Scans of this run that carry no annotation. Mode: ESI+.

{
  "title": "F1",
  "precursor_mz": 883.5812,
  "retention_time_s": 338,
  "peak_list": [[689.5594, 100], [883.5890, 27], [184.0743, 21], [825.5598, 2], [825.6094, 1], [687.3483, 1]]
}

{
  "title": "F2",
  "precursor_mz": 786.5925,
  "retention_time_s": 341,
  "peak_list": [[786.5991, 100], [184.0739, 17], [728.5795, 13], [769.5616, 2], [728.5333, 1], [219.1742, 1], [645.4736, 1], [752.4883, 1], [601.5165, 1], [502.3225, 1], [592.4706, 1], [768.5638, 1], [185.0729, 1], [367.3355, 1], [768.4897, 1], [550.3156, 1], [727.5742, 1], [645.4899, 1], [450.3089, 1], [558.2893, 1], [784.0552, 1], [751.5128, 1]]
}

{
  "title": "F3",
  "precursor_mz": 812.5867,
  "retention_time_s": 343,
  "peak_list": [[754.5363, 100], [812.5867, 27], [184.0733, 16], [219.1759, 2], [752.0954, 1]]
}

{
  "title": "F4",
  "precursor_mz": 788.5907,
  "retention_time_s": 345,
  "peak_list": [[730.5391, 100], [788.5927, 21], [184.0742, 15], [594.4779, 2]]
}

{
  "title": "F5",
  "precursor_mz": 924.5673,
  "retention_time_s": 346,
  "peak_list": [[730.5389, 100], [924.5697, 28], [184.0737, 11], [864.5436, 1]]
}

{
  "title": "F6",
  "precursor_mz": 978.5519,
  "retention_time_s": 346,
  "peak_list": [[195.0365, 100], [978.5505, 43], [116.9693, 5], [784.5528, 4], [784.5928, 4], [802.5526, 2]]
}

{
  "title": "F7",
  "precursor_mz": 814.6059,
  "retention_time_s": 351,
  "peak_list": [[756.5541, 100], [814.6031, 17], [184.0739, 14], [755.4639, 1], [631.4703, 1]]
}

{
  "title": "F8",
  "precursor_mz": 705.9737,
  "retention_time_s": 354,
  "peak_list": [[184.0739, 100], [185.0771, 33], [186.0779, 14], [687.5751, 4], [125.0006, 3], [86.0981, 1], [703.3216, 1]]
}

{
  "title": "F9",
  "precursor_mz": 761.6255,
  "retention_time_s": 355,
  "peak_list": [[703.5770, 100], [184.0740, 26], [761.6240, 10], [685.5690, 1]]
}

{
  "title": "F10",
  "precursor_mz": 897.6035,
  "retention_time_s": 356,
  "peak_list": [[703.5760, 100], [184.0739, 18], [897.6040, 16]]
}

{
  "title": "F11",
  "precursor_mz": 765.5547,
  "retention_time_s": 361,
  "peak_list": [[707.5411, 100], [765.5577, 54], [184.0734, 34], [756.5532, 30], [757.5556, 25], [624.5075, 21], [706.5339, 16], [744.5536, 5], [185.0776, 4], [623.5065, 3], [730.5379, 3], [725.5527, 3], [745.5493, 3], [731.5391, 3], [726.5594, 2], [337.2714, 2], [745.5715, 2], [703.5676, 1], [338.2833, 1], [622.4876, 1]]
}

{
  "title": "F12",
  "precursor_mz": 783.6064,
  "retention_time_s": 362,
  "peak_list": [[184.0734, 100], [185.0766, 36], [781.0535, 11], [125.0002, 5], [86.0980, 2], [521.3441, 2]]
}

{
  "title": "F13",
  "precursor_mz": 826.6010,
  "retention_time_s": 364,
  "peak_list": [[768.5557, 100], [826.5945, 91], [184.0738, 23], [782.5659, 6], [627.5330, 2], [643.4800, 2], [808.5727, 2], [782.5979, 1], [781.5565, 1], [766.0781, 1]]
}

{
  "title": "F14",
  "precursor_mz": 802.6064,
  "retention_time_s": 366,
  "peak_list": [[744.5541, 100], [184.0737, 20], [619.4717, 12], [743.4608, 10], [219.1739, 6], [220.1801, 2]]
}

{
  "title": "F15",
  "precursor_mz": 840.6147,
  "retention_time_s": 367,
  "peak_list": [[782.5706, 100], [184.0739, 14], [840.6212, 14]]
}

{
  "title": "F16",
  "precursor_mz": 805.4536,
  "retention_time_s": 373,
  "peak_list": [[184.0739, 100], [782.5695, 17], [783.5759, 13], [746.4774, 10], [784.5778, 9], [622.4948, 8], [787.6110, 6], [785.5628, 4], [785.5986, 4], [185.0755, 3], [803.0390, 3], [621.4799, 2], [745.4890, 2], [746.5204, 2], [786.5954, 2], [769.4824, 2], [733.5645, 2], [186.0770, 2], [125.0003, 2]]
}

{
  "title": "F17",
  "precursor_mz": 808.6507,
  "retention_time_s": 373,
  "peak_list": [[184.0731, 100], [185.0763, 46], [186.0780, 19], [805.9785, 12], [125.0000, 5], [86.0978, 2]]
}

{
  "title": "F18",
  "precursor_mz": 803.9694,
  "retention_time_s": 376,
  "peak_list": [[782.5706, 100], [783.5737, 94], [184.0737, 53], [784.5763, 22], [758.5666, 7], [185.0771, 5], [621.4841, 3], [745.4688, 1], [496.3416, 1], [780.0529, 1]]
}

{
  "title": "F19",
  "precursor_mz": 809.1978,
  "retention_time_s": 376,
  "peak_list": [[184.0738, 100], [185.0772, 18], [186.0787, 7], [125.0003, 2], [794.5663, 2]]
}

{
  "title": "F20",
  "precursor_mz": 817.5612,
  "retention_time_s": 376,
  "peak_list": [[759.5734, 100], [184.0737, 20], [783.5789, 10], [758.5677, 8], [784.5740, 7], [782.5617, 5], [785.5814, 4], [185.0773, 3], [808.5847, 1], [809.5822, 1], [784.6157, 1]]
}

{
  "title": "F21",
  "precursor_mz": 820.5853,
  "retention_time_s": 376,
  "peak_list": [[820.5761, 100], [761.4501, 23], [184.0741, 16], [162.9564, 2], [637.4628, 1], [762.5936, 1], [817.8920, 1], [637.4407, 1], [817.9547, 1]]
}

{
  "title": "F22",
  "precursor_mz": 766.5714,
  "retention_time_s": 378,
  "peak_list": [[758.5693, 100], [766.5699, 69], [184.0735, 30], [625.5104, 18], [624.5060, 2], [623.5050, 2], [732.5535, 2], [733.5563, 1], [581.5418, 1]]
}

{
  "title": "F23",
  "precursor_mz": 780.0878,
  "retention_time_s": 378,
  "peak_list": [[759.5728, 100], [758.5691, 68], [184.0737, 51], [760.5759, 50], [185.0769, 7], [721.4796, 2], [761.5769, 2], [597.4805, 2], [186.0779, 1]]
}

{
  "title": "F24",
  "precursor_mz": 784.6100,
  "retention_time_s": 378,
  "peak_list": [[184.0736, 100], [185.0768, 44], [186.0782, 17], [782.0548, 8], [125.0003, 3], [86.0981, 2]]
}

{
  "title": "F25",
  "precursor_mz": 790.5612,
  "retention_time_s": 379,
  "peak_list": [[782.5692, 100], [790.5677, 86], [184.0734, 33], [758.5643, 14], [732.5526, 1]]
}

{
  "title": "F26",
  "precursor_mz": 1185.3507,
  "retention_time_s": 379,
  "peak_list": [[782.5646, 100], [806.5701, 80], [758.5725, 39], [804.5470, 20], [184.0750, 15], [759.5624, 14], [795.5789, 14], [783.5801, 12], [780.5657, 11], [745.4944, 11], [808.5723, 10], [784.5538, 10], [805.5596, 9], [759.5948, 6], [854.5753, 5], [796.5515, 5], [780.5414, 5], [783.5538, 4], [758.5306, 4], [830.5673, 4], [807.5490, 4], [855.5781, 3]]
}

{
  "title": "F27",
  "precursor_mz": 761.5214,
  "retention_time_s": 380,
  "peak_list": [[184.0739, 100], [185.0768, 43], [186.0784, 31], [759.1332, 5], [187.0806, 4], [125.0003, 2]]
}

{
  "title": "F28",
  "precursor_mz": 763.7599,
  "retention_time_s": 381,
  "peak_list": [[623.5003, 100], [184.0739, 39], [186.0779, 30], [185.0760, 22], [187.0814, 10], [579.5342, 8], [188.0837, 4]]
}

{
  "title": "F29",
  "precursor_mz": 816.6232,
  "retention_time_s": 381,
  "peak_list": [[758.5698, 100], [816.6165, 18], [184.0735, 15], [808.5842, 2], [782.5689, 2], [783.5702, 1]]
}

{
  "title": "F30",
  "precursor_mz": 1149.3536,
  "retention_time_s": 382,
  "peak_list": [[758.5696, 100], [782.5684, 50], [759.5689, 14], [184.0731, 8], [783.5719, 6], [780.5507, 4], [781.5546, 3], [1149.3400, 3]]
}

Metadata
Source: Homo sapiens
Clinical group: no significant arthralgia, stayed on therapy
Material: serum
Treatment: before aromatase inhibitor therapy
Time: baseline
Method: positive mode
Study: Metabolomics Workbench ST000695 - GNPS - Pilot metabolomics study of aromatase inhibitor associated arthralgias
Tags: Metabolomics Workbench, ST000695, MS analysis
